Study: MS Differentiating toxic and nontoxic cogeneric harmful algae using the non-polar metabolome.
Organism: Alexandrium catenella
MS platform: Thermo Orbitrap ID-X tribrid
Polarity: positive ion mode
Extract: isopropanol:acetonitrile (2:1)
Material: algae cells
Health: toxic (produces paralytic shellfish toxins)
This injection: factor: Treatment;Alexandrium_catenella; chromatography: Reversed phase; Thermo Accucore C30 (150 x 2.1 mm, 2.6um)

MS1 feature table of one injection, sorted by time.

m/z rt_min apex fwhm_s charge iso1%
833.472 0.74 5.8e5 3 - -
704.916 0.74 5.4e5 2 - -
194.118 0.74 5.3e5 6 - -
370.735 0.74 5.3e5 4 - -
421.259 0.74 4.9e5 3 - -
868.511 0.74 4.9e5 3 - -
630.860 0.74 4.8e5 2 - -
171.149 0.74 4.7e5 3 - -
569.314 0.75 4.4e6 3 1 26
784.490 0.75 4.3e6 4 1 37
613.341 0.75 3.5e6 3 1 27
657.367 0.75 2.7e6 3 1 33
636.398 0.75 2.3e6 4 2 73
614.385 0.75 2.0e6 4 2 65
151.035 0.75 2.0e6 3 1 12
401.262 0.75 1.8e6 5 2 31
423.275 0.75 1.6e6 4 2 43
570.359 0.75 1.5e6 4 2 57
467.301 0.75 1.5e6 4 2 41
872.542 0.75 1.4e6 4 1 64
202.180 0.75 1.3e6 3 1 18
511.327 0.75 1.2e6 4 2 37
736.433 0.75 1.1e6 4 1 37
604.354 0.75 9.9e5 3 1 34
916.569 0.75 9.2e5 3 1 43
577.366 0.75 8.2e5 3 - -
780.459 0.75 8.0e5 4 1 54
789.446 0.75 7.7e5 3 1 38
562.343 0.75 7.4e5 5 2 49
464.334 0.75 7.0e5 3 2 57
960.595 0.75 7.0e5 4 1 36
560.328 0.75 6.8e5 4 1 36
181.108 0.75 6.4e5 3 - -
518.329 0.75 5.9e5 4 3 94
474.637 0.75 5.2e5 3 - -
305.157 0.76 4.3e6 3 1 12
260.113 0.76 2.9e6 4 1 11
828.516 0.76 2.5e6 4 1 41
213.091 0.76 1.7e6 7 - -
261.131 0.76 1.6e6 3 - -
